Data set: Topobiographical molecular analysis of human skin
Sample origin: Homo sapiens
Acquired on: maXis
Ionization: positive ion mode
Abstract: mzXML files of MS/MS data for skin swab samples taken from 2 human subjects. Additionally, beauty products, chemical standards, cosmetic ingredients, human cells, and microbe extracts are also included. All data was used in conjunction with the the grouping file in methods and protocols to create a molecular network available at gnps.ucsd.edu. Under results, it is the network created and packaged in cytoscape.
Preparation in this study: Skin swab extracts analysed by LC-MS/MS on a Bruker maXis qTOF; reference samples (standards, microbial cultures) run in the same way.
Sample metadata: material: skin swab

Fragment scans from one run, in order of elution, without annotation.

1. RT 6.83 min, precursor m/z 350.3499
(107.069,7)|(113.132,5)|
(127.147,6)|(133.086,17)|
(134.088,5)|(151.097,100)|
(152.100,13)|(183.211,7)|
(333.300,24)|(334.302,10)

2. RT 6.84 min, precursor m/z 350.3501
(127.145,5)|(133.086,14)|
(141.165,6)|(151.097,100)|
(152.100,9)|(183.211,7)|
(271.259,4)|(333.300,31)|
(334.301,8)

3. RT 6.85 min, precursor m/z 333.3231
(105.033,18)|(106.036,5)|
(107.070,6)|(115.954,6)|
(133.088,11)|(134.091,5)|
(149.059,100)|(150.060,10)|
(151.096,66)|(170.127,5)|
(183.209,7)|(228.210,6)|
(246.068,6)|(274.163,7)|
(288.992,5)|(293.174,7)

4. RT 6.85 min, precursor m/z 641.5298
(117.092,20)|(131.074,17)|
(133.087,100)|(141.160,18)|
(177.113,69)|(179.116,18)|
(183.210,44)|(221.138,17)|
(227.236,24)|(265.163,38)|
(271.260,37)|(309.193,22)|
(315.293,32)|(325.199,25)|
(337.105,31)|(338.111,28)|
(353.222,21)|(360.321,18)|
(459.280,87)|(460.277,26)|
(466.386,20)|(553.451,16)

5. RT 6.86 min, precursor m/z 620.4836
(149.063,81)|(155.104,74)|
(187.145,55)|(221.138,62)|
(225.061,60)|(281.167,60)|
(286.220,79)|(308.194,55)|
(309.214,64)|(327.280,55)|
(337.099,98)|(344.215,55)|
(363.099,55)|(369.132,57)|
(408.854,60)|(417.257,71)|
(442.735,57)|(550.572,62)|
(599.545,60)|(600.466,100)|
(617.491,98)|(618.496,69)

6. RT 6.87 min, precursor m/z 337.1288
(106.038,54)|(151.094,54)|
(163.075,73)|(163.121,68)|
(181.086,59)|(240.064,65)|
(245.093,51)|(275.178,51)|
(279.160,62)|(284.159,70)|
(288.178,65)|(289.235,57)|
(300.263,68)|(326.202,59)|
(331.234,54)|(335.248,100)

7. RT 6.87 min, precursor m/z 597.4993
(133.085,81)|(157.103,12)|
(177.113,39)|(183.210,52)|
(219.120,25)|(221.138,42)|
(227.233,18)|(239.145,19)|
(265.159,27)|(272.265,16)|
(309.194,23)|(315.289,31)|
(316.292,17)|(327.199,12)|
(353.212,21)|(371.224,17)|
(414.375,12)|(415.256,100)|
(416.246,25)|(417.088,12)|
(579.325,12)|(595.247,12)

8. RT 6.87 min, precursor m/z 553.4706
(111.119,9)|(127.147,11)|
(133.086,78)|(177.113,81)|
(178.114,13)|(183.211,29)|
(205.147,10)|(221.139,21)|
(228.240,9)|(271.262,30)|
(283.173,10)|(284.181,10)|
(297.078,9)|(309.191,15)|
(315.288,19)|(327.202,30)|
(371.227,100)|(372.234,20)|
(373.226,10)|(374.242,9)|
(465.375,10)|(509.409,15)

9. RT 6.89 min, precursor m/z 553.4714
(127.149,21)|(133.086,44)|
(161.096,10)|(177.110,47)|
(183.209,40)|(195.118,10)|
(221.108,11)|(221.140,30)|
(222.144,14)|(265.166,12)|
(271.264,21)|(283.175,12)|
(309.200,15)|(310.197,11)|
(315.289,19)|(327.202,14)|
(371.228,100)|(372.232,10)|
(373.235,13)|(509.399,9)|
(535.459,9)|(551.339,18)

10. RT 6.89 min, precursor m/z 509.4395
(98.971,5)|(111.116,5)|
(117.086,5)|(119.087,5)|
(127.147,10)|(133.086,40)|
(134.090,9)|(177.112,38)|
(178.115,9)|(181.126,5)|
(183.210,27)|(221.134,15)|
(239.148,18)|(265.165,13)|
(271.265,12)|(283.177,5)|
(284.178,10)|(315.286,17)|
(327.202,100)|(328.203,9)|
(421.344,6)|(465.380,7)

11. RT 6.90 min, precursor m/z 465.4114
(127.147,5)|(133.086,47)|
(134.089,4)|(177.112,44)|
(183.210,15)|(195.124,12)|
(221.136,7)|(239.147,13)|
(283.176,100)|(284.178,16)|
(285.176,10)|(315.287,7)|
(431.312,4)

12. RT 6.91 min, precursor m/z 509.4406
(111.044,11)|(133.086,75)|
(148.115,10)|(171.038,9)|
(177.112,52)|(179.131,10)|
(183.211,31)|(184.212,10)|
(189.051,10)|(194.053,10)|
(221.135,9)|(222.143,17)|
(239.154,14)|(243.207,9)|
(254.177,12)|(265.169,14)|
(283.178,17)|(315.287,22)|
(327.201,100)|(328.202,11)|
(340.199,13)|(398.226,10)

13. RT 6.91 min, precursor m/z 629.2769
(100.126,29)|(105.033,24)|
(107.080,24)|(121.101,23)|
(125.100,24)|(151.109,26)|
(156.140,26)|(163.073,100)|
(164.078,23)|(219.073,22)|
(239.165,25)|(277.207,23)|
(329.171,25)|(337.095,23)|
(426.348,26)|(427.325,29)|
(468.406,27)|(512.406,29)|
(555.781,24)|(613.483,25)|
(614.433,26)|(625.455,25)

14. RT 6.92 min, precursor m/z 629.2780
(106.039,41)|(107.087,39)|
(117.057,38)|(121.037,36)|
(125.131,39)|(133.084,36)|
(141.115,43)|(152.078,36)|
(163.074,100)|(187.136,46)|
(221.135,39)|(224.122,38)|
(259.085,39)|(285.172,36)|
(311.207,39)|(336.162,39)|
(337.102,51)|(368.178,39)|
(399.286,41)|(406.878,43)|
(448.227,49)|(627.409,41)

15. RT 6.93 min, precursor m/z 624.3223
(105.034,50)|(106.037,10)|
(109.104,8)|(151.113,7)|
(163.075,100)|(164.082,21)|
(195.074,8)|(221.118,23)|
(227.010,8)|(254.168,7)|
(265.069,7)|(307.162,7)|
(311.261,19)|(337.102,39)|
(369.133,14)|(370.138,9)|
(370.176,8)|(427.178,10)|
(473.995,11)|(622.446,9)|
(622.648,9)|(624.315,8)

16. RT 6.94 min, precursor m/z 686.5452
(117.092,9)|(133.084,12)|
(152.115,8)|(177.113,11)|
(202.066,9)|(219.126,9)|
(222.150,9)|(227.131,12)|
(255.231,100)|(262.930,8)|
(265.161,15)|(355.282,35)|
(365.127,29)|(379.224,10)|
(387.312,9)|(415.247,8)|
(416.946,8)|(504.303,8)|
(668.464,8)|(670.473,20)|
(671.491,10)|(679.452,8)

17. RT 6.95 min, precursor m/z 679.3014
(115.086,5)|(125.091,4)|
(183.115,4)|(215.136,4)|
(239.147,4)|(244.999,5)|
(250.130,4)|(282.231,4)|
(330.189,5)|(337.105,62)|
(338.110,15)|(339.106,8)|
(340.103,4)|(351.747,4)|
(365.136,100)|(366.139,40)|
(367.148,9)|(368.145,8)|
(423.307,4)|(432.482,4)|
(575.341,4)|(677.479,10)

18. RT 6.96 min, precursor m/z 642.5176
(109.096,8)|(133.090,14)|
(177.112,8)|(183.211,11)|
(211.084,8)|(255.231,100)|
(256.270,7)|(271.260,8)|
(311.194,8)|(315.294,8)|
(325.198,11)|(326.203,9)|
(337.099,13)|(338.102,9)|
(365.138,14)|(387.306,10)|
(459.280,14)|(582.397,9)|
(605.402,8)|(625.448,26)|
(626.464,8)|(627.452,8)

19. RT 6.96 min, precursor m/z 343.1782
(94.083,4)|(104.890,5)|
(105.034,37)|(106.037,12)|
(107.087,5)|(163.076,100)|
(164.078,13)|(231.060,4)|
(263.201,4)|(265.017,4)|
(276.278,4)

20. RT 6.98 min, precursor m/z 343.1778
(105.033,46)|(106.035,5)|
(106.089,4)|(163.075,100)|
(164.079,18)|(231.175,5)|
(301.146,6)|(305.283,6)

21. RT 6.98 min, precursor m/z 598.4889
(97.967,8)|(109.108,8)|
(133.085,11)|(155.044,8)|
(162.117,8)|(163.080,8)|
(171.077,8)|(177.113,15)|
(179.130,8)|(182.195,9)|
(255.231,100)|(256.239,8)|
(265.169,12)|(293.168,9)|
(309.191,11)|(315.290,14)|
(336.210,8)|(348.214,8)|
(396.170,9)|(439.353,8)|
(581.429,21)|(582.425,13)

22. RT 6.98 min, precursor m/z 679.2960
(227.125,4)|(337.105,46)|
(338.108,15)|(365.136,100)|
(366.139,42)|(669.433,5)|
(677.476,6)

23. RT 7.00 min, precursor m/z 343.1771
(105.033,50)|(106.037,9)|
(123.040,4)|(132.105,4)|
(148.018,4)|(153.092,5)|
(163.075,100)|(164.080,14)|
(165.073,4)|(289.251,5)|
(297.256,4)|(301.139,8)|
(314.160,5)|(323.282,5)

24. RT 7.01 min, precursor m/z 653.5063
(124.083,6)|(133.088,6)|
(163.075,4)|(177.114,6)|
(333.185,5)|(337.104,100)|
(338.107,34)|(339.114,4)|
(365.133,9)|(387.245,4)|
(483.360,4)|(644.950,8)|
(645.939,5)

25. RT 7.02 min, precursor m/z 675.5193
(163.074,9)|(337.103,50)|
(365.136,100)|(366.139,25)|
(672.515,4)|(673.464,4)

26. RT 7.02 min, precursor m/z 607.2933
(105.034,22)|(163.075,100)|
(164.079,9)|(221.119,10)|
(267.162,6)|(428.188,4)|
(605.435,4)

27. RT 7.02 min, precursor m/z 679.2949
(95.045,4)|(122.109,5)|
(146.092,4)|(217.153,5)|
(247.098,5)|(333.688,5)|
(337.104,63)|(338.109,18)|
(339.111,5)|(365.136,100)|
(365.793,5)|(366.137,29)|
(367.142,8)|(374.220,4)|
(644.462,5)|(667.467,9)|
(669.942,7)|(675.972,5)|
(677.472,4)

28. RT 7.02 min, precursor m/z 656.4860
(105.076,7)|(133.088,15)|
(177.108,17)|(197.229,7)|
(221.140,10)|(259.069,7)|
(285.270,7)|(305.738,8)|
(337.103,11)|(338.104,8)|
(365.137,26)|(366.139,17)|
(639.268,7)|(639.414,8)|
(644.938,12)|(645.456,18)|
(645.953,8)|(647.421,9)|
(653.461,100)|(653.961,52)|
(654.464,49)|(654.970,19)

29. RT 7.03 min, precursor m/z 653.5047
(133.086,5)|(197.223,4)|
(311.289,4)|(337.104,100)|
(338.107,28)|(339.109,6)|
(365.136,18)|(366.145,7)|
(644.952,5)|(651.425,8)

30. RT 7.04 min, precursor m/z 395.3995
(105.071,7)|(117.072,6)|
(119.086,7)|(130.075,6)|
(131.082,8)|(133.086,24)|
(143.081,6)|(145.100,12)|
(147.114,6)|(151.094,11)|
(159.118,10)|(173.133,8)|
(177.111,11)|(195.123,100)|
(196.126,12)|(213.162,7)|
(247.242,7)|(255.211,6)|
(256.218,6)|(377.325,72)|
(378.330,27)|(379.333,6)

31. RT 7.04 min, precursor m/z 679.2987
(337.106,47)|(338.108,13)|
(365.135,100)|(366.139,18)|
(677.441,4)

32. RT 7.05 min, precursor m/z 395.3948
(105.071,13)|(107.085,12)|
(119.085,11)|(123.115,9)|
(130.080,8)|(131.086,10)|
(133.100,19)|(145.101,33)|
(147.117,30)|(159.118,31)|
(161.131,11)|(173.133,18)|
(177.112,16)|(195.123,100)|
(227.178,15)|(241.197,13)|
(255.210,13)|(275.271,23)|
(289.288,11)|(301.287,13)|
(377.326,100)|(378.327,24)

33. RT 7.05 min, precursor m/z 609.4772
(133.086,48)|(163.076,100)|
(164.079,33)|(167.111,15)|
(177.111,17)|(221.120,29)|
(290.166,15)|(316.709,16)|
(325.211,22)|(333.192,17)|
(369.134,34)|(393.344,17)|
(395.368,68)|(396.372,27)|
(411.361,29)|(427.284,19)|
(447.384,24)|(531.376,29)|
(600.924,46)|(601.423,50)|
(603.409,18)|(607.408,16)

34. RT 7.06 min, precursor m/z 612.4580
(102.071,7)|(133.086,11)|
(165.084,6)|(173.135,8)|
(177.111,12)|(267.116,7)|
(325.195,7)|(333.187,8)|
(334.190,7)|(337.105,11)|
(395.364,46)|(396.368,18)|
(600.921,16)|(601.420,15)|
(601.920,8)|(603.902,8)|
(603.921,10)|(609.436,99)|
(609.937,100)|(610.440,54)|
(610.852,11)|(610.939,17)

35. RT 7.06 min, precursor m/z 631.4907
(261.109,28)|(262.111,7)|
(287.090,5)|(409.125,29)|
(410.124,10)|(507.195,10)|
(628.453,5)|(629.236,100)|
(629.378,5)

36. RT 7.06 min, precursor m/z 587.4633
(113.136,15)|(124.081,14)|
(133.085,64)|(144.073,14)|
(146.093,16)|(166.090,14)|
(171.103,14)|(177.111,39)|
(241.199,14)|(254.147,14)|
(309.186,19)|(311.256,28)|
(340.235,15)|(365.132,14)|
(377.216,28)|(551.304,29)|
(578.912,100)|(579.411,41)|
(580.589,17)|(581.388,59)|
(581.889,27)|(582.392,27)

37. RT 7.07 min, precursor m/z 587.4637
(102.068,28)|(117.093,14)|
(133.086,65)|(177.114,25)|
(221.135,31)|(241.256,14)|
(269.150,14)|(311.257,22)|
(317.704,15)|(403.277,14)|
(570.393,18)|(578.911,100)|
(579.411,75)|(579.906,27)|
(580.425,23)|(581.388,30)|
(581.894,20)|(582.886,15)|
(584.322,20)|(584.484,20)|
(585.309,20)|(585.473,22)

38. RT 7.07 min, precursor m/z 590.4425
(103.036,5)|(111.117,5)|
(122.063,6)|(133.085,12)|
(142.097,5)|(144.075,5)|
(146.094,5)|(151.104,5)|
(197.226,5)|(210.112,5)|
(337.109,8)|(578.912,12)|
(579.407,19)|(579.904,6)|
(581.382,18)|(581.887,29)|
(587.361,6)|(587.420,100)|
(587.922,73)|(588.364,6)|
(588.429,21)|(588.926,7)

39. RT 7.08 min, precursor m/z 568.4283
(133.086,15)|(134.088,5)|
(144.078,7)|(175.098,8)|
(177.110,11)|(221.139,10)|
(298.169,5)|(306.243,6)|
(377.217,12)|(436.772,5)|
(461.266,6)|(472.790,6)|
(556.896,22)|(557.400,16)|
(557.902,9)|(558.404,4)|
(559.377,16)|(559.878,12)|
(565.411,47)|(565.912,100)|
(566.412,41)|(566.916,11)

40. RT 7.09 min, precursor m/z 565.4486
(102.069,18)|(133.087,29)|
(177.112,35)|(221.142,10)|
(227.150,9)|(261.105,9)|
(285.282,10)|(289.164,9)|
(295.690,12)|(327.761,8)|
(415.267,9)|(459.291,20)|
(461.259,16)|(526.279,8)|
(544.329,9)|(556.898,100)|
(557.399,63)|(557.901,42)|
(558.419,14)|(559.379,57)|
(559.882,16)|(563.360,22)

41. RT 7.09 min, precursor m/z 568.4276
(102.068,8)|(131.069,7)|
(133.085,25)|(168.107,6)|
(177.111,11)|(221.139,7)|
(287.173,8)|(377.210,8)|
(414.291,8)|(419.214,7)|
(535.869,8)|(548.381,7)|
(556.898,18)|(557.402,31)|
(557.898,17)|(559.378,22)|
(559.874,10)|(560.380,11)|
(565.410,85)|(565.911,100)|
(566.416,49)|(566.917,12)

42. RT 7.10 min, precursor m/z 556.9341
(133.087,53)|(200.141,40)|
(265.159,36)|(286.708,39)|
(287.170,36)|(308.219,39)|
(327.764,37)|(337.224,37)|
(361.736,39)|(371.790,39)|
(372.287,40)|(393.811,36)|
(406.253,35)|(458.794,64)|
(459.304,39)|(471.198,39)|
(545.341,65)|(546.352,58)|
(548.390,37)|(553.862,54)|
(554.366,97)|(554.850,100)

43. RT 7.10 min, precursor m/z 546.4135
(117.092,5)|(131.067,5)|
(133.086,16)|(177.112,19)|
(243.153,5)|(298.168,6)|
(317.703,8)|(329.310,8)|
(337.102,14)|(377.215,11)|
(457.329,5)|(534.887,35)|
(535.386,39)|(535.888,23)|
(536.389,11)|(537.363,21)|
(537.864,19)|(538.360,11)|
(543.398,94)|(543.900,100)|
(544.397,58)|(544.901,10)

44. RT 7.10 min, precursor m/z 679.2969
(337.106,41)|(338.105,10)|
(365.136,100)|(366.142,25)|
(557.396,4)|(677.348,11)

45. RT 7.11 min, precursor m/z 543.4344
(102.069,6)|(117.093,10)|
(131.069,9)|(133.086,20)|
(134.088,7)|(155.095,5)|
(177.112,20)|(199.126,8)|
(221.139,10)|(328.262,6)|
(349.775,7)|(396.284,5)|
(436.767,11)|(437.273,6)|
(534.884,100)|(535.388,65)|
(535.887,20)|(536.391,9)|
(537.362,28)|(537.863,15)|
(538.368,10)|(541.450,6)

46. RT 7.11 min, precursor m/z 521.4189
(124.081,6)|(133.087,29)|
(177.111,15)|(251.071,7)|
(289.159,6)|(327.769,9)|
(329.312,6)|(333.193,8)|
(374.265,7)|(377.211,10)|
(393.803,9)|(406.245,7)|
(414.765,20)|(417.238,6)|
(471.322,6)|(510.845,6)|
(512.872,100)|(513.373,86)|
(513.878,23)|(514.371,9)|
(515.347,53)|(515.851,23)

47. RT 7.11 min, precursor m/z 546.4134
(102.068,8)|(124.079,9)|
(133.085,12)|(144.078,9)|
(177.111,10)|(210.118,13)|
(232.128,8)|(244.154,8)|
(289.160,8)|(337.104,12)|
(338.110,7)|(377.219,8)|
(534.885,33)|(535.386,30)|
(535.886,13)|(536.389,9)|
(537.360,17)|(537.866,13)|
(543.397,100)|(543.899,87)|
(544.403,35)|(544.900,15)

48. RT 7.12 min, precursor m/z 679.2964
(337.104,57)|(338.108,17)|
(339.111,6)|(365.137,100)|
(366.140,33)|(367.141,9)|
(557.399,7)|(677.348,18)|
(677.479,6)

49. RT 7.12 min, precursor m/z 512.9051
(111.071,37)|(124.079,37)|
(133.086,49)|(155.094,54)|
(177.112,57)|(221.140,94)|
(243.156,34)|(254.143,47)|
(285.277,33)|(308.229,30)|
(309.184,48)|(384.250,33)|
(406.253,74)|(406.751,49)|
(415.267,39)|(450.301,33)|
(456.813,33)|(474.357,40)|
(479.339,38)|(504.355,85)|
(504.860,100)|(511.288,40)

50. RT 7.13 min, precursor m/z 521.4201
(133.086,16)|(177.111,12)|
(221.136,9)|(241.255,4)|
(243.154,4)|(265.168,5)|
(266.170,5)|(285.274,6)|
(329.306,6)|(349.772,4)|
(371.784,6)|(406.255,4)|
(414.762,7)|(417.240,7)|
(512.872,100)|(513.371,60)|
(513.878,30)|(514.375,11)|
(515.348,43)|(515.849,17)|
(516.351,6)

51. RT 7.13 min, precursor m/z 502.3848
(133.086,28)|(177.112,11)|
(221.136,14)|(243.151,9)|
(276.158,9)|(333.186,13)|
(377.217,11)|(384.236,11)|
(392.749,13)|(393.247,9)|
(490.858,100)|(491.357,82)|
(491.859,32)|(492.358,9)|
(493.335,86)|(493.839,50)|
(494.336,20)|(494.835,9)|
(499.372,94)|(499.872,84)|
(500.373,29)|(500.876,9)

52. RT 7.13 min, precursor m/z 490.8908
(117.091,31)|(133.087,58)|
(177.113,56)|(199.127,33)|
(243.149,46)|(254.142,63)|
(285.278,60)|(305.750,26)|
(317.696,25)|(349.776,35)|
(373.330,26)|(384.236,45)|
(384.741,38)|(392.749,100)|
(393.246,40)|(395.219,33)|
(479.804,28)|(480.309,29)|
(482.342,44)|(482.855,26)|
(483.350,28)|(489.324,38)

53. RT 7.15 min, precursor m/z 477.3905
(133.085,11)|(177.113,9)|
(276.155,5)|(285.280,5)|
(333.195,5)|(362.223,6)|
(370.738,13)|(371.241,5)|
(373.216,5)|(377.211,4)|
(460.821,5)|(468.845,100)|
(469.346,52)|(469.846,14)|
(470.350,7)|(471.323,56)|
(471.823,18)|(472.328,8)

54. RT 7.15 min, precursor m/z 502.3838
(133.086,40)|(177.109,28)|
(243.154,12)|(252.190,13)|
(254.138,16)|(274.180,11)|
(285.276,19)|(384.234,12)|
(384.741,11)|(392.754,11)|
(419.222,12)|(482.852,18)|
(490.856,100)|(491.359,73)|
(491.864,46)|(492.360,11)|
(493.335,90)|(493.835,51)|
(494.344,19)|(499.370,94)|
(499.871,82)|(500.378,23)

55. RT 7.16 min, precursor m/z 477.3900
(133.084,15)|(177.112,9)|
(197.227,5)|(276.155,4)|
(285.278,7)|(329.302,6)|
(362.221,5)|(362.725,5)|
(370.736,8)|(373.215,4)|
(460.336,4)|(468.846,100)|
(469.347,53)|(469.847,19)|
(470.353,6)|(471.322,46)|
(471.826,16)|(472.324,6)

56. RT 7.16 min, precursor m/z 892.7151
(117.091,8)|(130.074,8)|
(133.086,29)|(133.994,8)|
(144.087,8)|(177.113,19)|
(219.073,8)|(221.133,15)|
(309.191,16)|(329.310,13)|
(330.319,10)|(448.749,10)|
(459.268,8)|(529.326,13)|
(714.422,9)|(731.824,9)|
(795.550,16)|(796.545,9)|
(875.633,100)|(876.627,31)|
(877.639,8)|(889.559,8)

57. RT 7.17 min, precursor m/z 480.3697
(133.085,26)|(144.075,14)|
(188.099,14)|(254.143,13)|
(285.287,9)|(298.165,13)|
(307.265,11)|(329.303,12)|
(371.235,19)|(371.796,10)|
(375.193,11)|(457.306,10)|
(460.842,17)|(468.845,67)|
(469.346,82)|(469.845,25)|
(471.321,100)|(471.825,100)|
(472.328,20)|(477.364,45)|
(477.856,39)|(478.358,31)

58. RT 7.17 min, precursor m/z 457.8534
(133.085,14)|(177.112,10)|
(210.116,9)|(243.155,8)|
(254.142,9)|(276.153,10)|
(285.283,9)|(329.308,9)|
(340.208,9)|(340.713,8)|
(348.721,10)|(351.199,28)|
(351.703,11)|(438.319,9)|
(446.832,61)|(447.334,56)|
(447.831,25)|(449.309,100)|
(449.810,43)|(455.345,28)|
(455.842,21)|(456.347,12)

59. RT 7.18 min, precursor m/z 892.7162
(111.115,14)|(117.091,21)|
(133.087,16)|(175.090,15)|
(177.112,32)|(211.084,15)|
(242.259,15)|(285.281,47)|
(329.299,23)|(352.199,15)|
(353.219,20)|(395.368,20)|
(530.300,15)|(797.071,15)|
(834.370,14)|(875.627,100)|
(876.641,77)|(877.633,19)|
(888.607,16)|(888.682,15)|
(889.548,33)|(890.566,14)

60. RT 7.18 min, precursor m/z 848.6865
(89.060,11)|(117.065,9)|
(133.084,30)|(177.114,16)|
(205.144,9)|(219.120,10)|
(241.251,12)|(245.146,9)|
(265.163,14)|(285.280,18)|
(309.185,10)|(326.058,9)|
(329.306,14)|(330.314,10)|
(381.236,12)|(441.266,11)|
(481.796,9)|(635.383,10)|
(831.603,100)|(832.604,50)|
(833.615,23)|(846.501,10)

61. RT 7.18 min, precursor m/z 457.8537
(133.085,11)|(177.110,11)|
(243.160,11)|(245.225,9)|
(325.290,13)|(329.300,8)|
(330.239,9)|(340.209,12)|
(340.706,9)|(348.717,15)|
(351.199,17)|(435.777,10)|
(438.319,17)|(446.831,78)|
(447.332,37)|(447.830,17)|
(449.309,100)|(449.812,75)|
(450.320,25)|(455.346,34)|
(455.843,27)|(456.351,17)

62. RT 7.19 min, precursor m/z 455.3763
(124.080,6)|(127.147,7)|
(133.087,11)|(221.136,8)|
(269.231,6)|(298.170,8)|
(325.288,9)|(327.762,6)|
(329.301,6)|(340.204,10)|
(340.709,7)|(351.197,18)|
(351.702,9)|(377.215,6)|
(435.771,7)|(446.834,100)|
(447.330,53)|(447.835,15)|
(449.308,56)|(449.810,30)|
(450.314,8)|(453.391,6)

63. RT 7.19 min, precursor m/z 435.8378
(133.087,15)|(221.139,7)|
(232.130,15)|(243.148,8)|
(276.154,10)|(318.196,14)|
(329.185,29)|(329.692,9)|
(330.187,7)|(330.241,7)|
(399.325,6)|(417.339,15)|
(424.816,45)|(425.318,23)|
(425.818,15)|(426.319,9)|
(427.298,100)|(427.798,47)|
(428.302,16)|(433.333,8)|
(433.836,15)|(434.337,9)
